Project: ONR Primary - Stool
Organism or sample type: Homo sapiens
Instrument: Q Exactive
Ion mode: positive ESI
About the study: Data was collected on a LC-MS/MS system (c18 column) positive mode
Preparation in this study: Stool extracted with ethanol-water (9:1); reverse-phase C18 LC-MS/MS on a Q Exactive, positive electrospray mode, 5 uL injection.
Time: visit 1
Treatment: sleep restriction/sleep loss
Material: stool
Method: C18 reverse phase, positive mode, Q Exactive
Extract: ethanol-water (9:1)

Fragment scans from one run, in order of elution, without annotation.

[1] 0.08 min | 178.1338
58.0657: 5
88.0217: 4
119.0490: 12
131.9741: 6
178.1348: 100

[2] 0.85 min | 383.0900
96.9680: 5
185.0422: 20
221.0432: 11
253.1311: 5
271.8984: 5
383.0938: 100

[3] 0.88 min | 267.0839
55.0696: 5
58.9869: 6
70.0882: 7
72.0810: 9
84.0808: 10
120.0810: 9
152.0695: 7
164.8296: 6
167.1157: 13
220.1082: 9
243.7929: 7
267.0839: 100

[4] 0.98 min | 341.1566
54.9121: 5
84.0811: 12
110.0712: 8
114.9096: 6
323.1472: 7
324.6671: 7
341.1573: 100

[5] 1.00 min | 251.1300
52.9913: 43
84.0812: 100
109.8583: 48
232.2643: 54

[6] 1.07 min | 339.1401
56.8970: 6
84.0812: 16
86.0964: 8
120.0808: 7
206.1661: 9
244.9117: 8
339.1419: 100

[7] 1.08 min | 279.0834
70.0656: 7
84.0811: 14
89.0430: 6
120.0807: 9
122.0962: 15
176.0708: 9
199.1197: 6
204.0452: 8
235.1548: 11
261.0740: 24
279.0840: 100

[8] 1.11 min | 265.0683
86.0969: 9
144.0799: 10
178.0865: 19
265.0677: 100

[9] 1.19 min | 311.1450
58.9674: 5
64.9836: 5
70.0656: 5
71.0543: 6
84.0809: 7
92.9832: 5
130.0856: 5
311.1469: 100

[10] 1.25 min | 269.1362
70.0654: 5
84.0809: 4
175.8635: 4
222.1603: 14
269.1358: 100

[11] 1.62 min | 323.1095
62.0677: 5
84.0807: 13
85.8880: 6
86.9550: 6
130.0863: 6
138.1241: 6
139.1494: 6
155.0143: 7
234.2549: 6
247.2678: 6
323.1093: 100

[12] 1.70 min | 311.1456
110.8671: 3
264.2311: 4
265.7252: 4
311.1461: 100

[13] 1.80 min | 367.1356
60.0546: 4
84.0810: 7
185.0414: 5
367.1364: 100

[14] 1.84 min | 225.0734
54.9527: 3
63.0344: 4
71.0493: 3
111.0902: 4
161.0962: 5
165.0913: 8
179.0338: 4
207.1007: 7
225.0737: 100

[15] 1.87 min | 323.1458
55.9593: 5
77.0639: 5
79.9362: 5
84.0809: 14
279.8993: 6
305.1357: 10
323.1477: 100

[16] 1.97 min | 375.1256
56.0504: 1
72.0807: 1
84.0808: 3
86.0963: 2
129.1021: 2
156.8990: 2
213.0731: 2
214.0772: 1
241.0044: 1
375.1246: 100

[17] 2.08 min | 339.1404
70.0655: 2
74.9526: 2
84.0809: 4
86.0965: 5
129.1018: 3
239.0892: 3
321.1321: 5
339.1412: 100

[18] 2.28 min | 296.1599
84.0807: 1
155.0311: 1
162.1025: 22
278.1494: 1
296.1598: 100

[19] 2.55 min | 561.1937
70.0654: 6
84.0807: 8
86.0964: 11
118.0149: 5
185.0413: 5
213.1979: 5
232.9276: 5
340.9828: 6
399.1405: 10
405.4530: 5
472.2131: 5
561.1931: 100

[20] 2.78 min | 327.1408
70.0654: 7
72.0811: 3
81.0703: 5
82.8942: 3
84.0812: 4
86.0965: 6
89.0598: 8
95.0491: 3
96.0027: 3
98.0601: 4
111.0810: 3
125.0596: 4
149.0603: 5
180.0468: 3
183.1019: 5
309.1325: 4
309.1680: 4
327.1404: 100

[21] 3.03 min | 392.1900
84.0809: 3
137.0598: 24
138.0633: 6
161.0602: 6
162.0913: 9
166.0866: 3
167.0706: 2
208.0966: 44
220.0972: 4
234.1126: 7
238.1068: 20
250.1073: 10
253.0845: 4
260.1505: 100
261.1535: 9
267.1333: 38
285.1114: 4
392.1867: 14

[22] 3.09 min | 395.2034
58.0658: 2
70.0655: 3
84.0809: 6
86.0965: 5
95.0494: 3
100.9794: 2
120.0810: 3
134.9260: 3
135.0804: 4
143.1188: 2
155.1062: 3
201.1234: 3
213.8998: 2
377.1935: 5
379.6624: 3
395.2040: 100

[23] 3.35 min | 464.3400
70.0658: 3
89.0600: 3
418.3317: 17
464.3365: 100

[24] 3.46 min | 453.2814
56.0499: 39
81.0699: 47
84.0807: 100
160.1377: 53
168.1017: 60
200.2522: 56
229.1597: 49
258.0633: 54
337.1617: 62
435.2774: 97

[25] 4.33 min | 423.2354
55.0547: 7
81.0697: 6
95.0854: 10
99.0439: 11
107.0853: 7
109.0649: 6
119.0851: 8
123.0417: 9
123.0809: 9
125.0960: 8
127.0752: 7
127.1111: 7
133.1009: 9
149.0955: 7
175.1114: 7
217.1227: 8
320.3173: 7
423.2409: 100

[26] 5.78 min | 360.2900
81.0700: 67
82.0733: 43
95.0855: 71
96.0888: 45
107.0854: 67
109.1011: 58
110.1044: 56
121.1009: 41
135.1167: 54
136.1201: 54
148.1201: 38
149.1336: 42
150.1360: 50
162.1356: 40
216.1823: 42
217.1856: 45
249.1760: 44
360.2887: 100

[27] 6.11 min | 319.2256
59.0498: 5
67.0545: 10
68.9726: 5
71.0859: 8
81.0699: 16
85.0652: 8
93.0695: 8
94.1153: 6
95.0854: 13
99.0805: 13
107.0857: 13
119.0861: 8
121.1009: 16
147.1177: 7
151.1117: 10
163.1107: 7
319.2245: 100

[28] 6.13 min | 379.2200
55.0184: 2
71.0857: 3
81.0701: 6
95.0855: 3
121.1014: 2
175.0156: 100
193.0260: 25
209.1187: 2
249.0891: 26
305.1485: 2
323.1607: 2

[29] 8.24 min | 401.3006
60.0737: 6
88.9046: 7
91.9081: 7
132.1584: 7
137.0598: 10
176.1764: 6
177.0912: 7
350.8435: 8
359.2189: 11
386.3691: 7
401.3008: 100

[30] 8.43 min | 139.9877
57.9352: 18
72.9374: 3
74.0966: 23
98.9613: 6
116.9718: 100
139.9879: 3

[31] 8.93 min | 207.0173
115.9640: 100
116.9722: 6
124.0874: 4
133.9746: 38
148.0868: 4
156.9909: 4
165.1134: 9
165.9908: 7
166.0976: 4
184.0015: 13

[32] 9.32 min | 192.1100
60.8980: 5
69.9316: 6
77.0619: 5
192.1127: 100

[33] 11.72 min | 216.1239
85.0766: 5
134.0704: 8
148.0866: 8
156.1532: 5
174.1027: 8
175.0982: 12
188.1181: 6
216.1263: 100

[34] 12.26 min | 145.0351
62.9295: 13
84.9598: 19
97.0076: 10
102.9702: 7
103.9553: 6
121.9661: 72
122.0192: 100
126.9552: 3
140.0299: 5

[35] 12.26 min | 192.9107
58.0656: 27
84.9598: 5
129.9785: 4
135.0440: 100
141.9700: 4
146.9745: 3
170.9136: 11
170.9730: 3
188.9242: 32
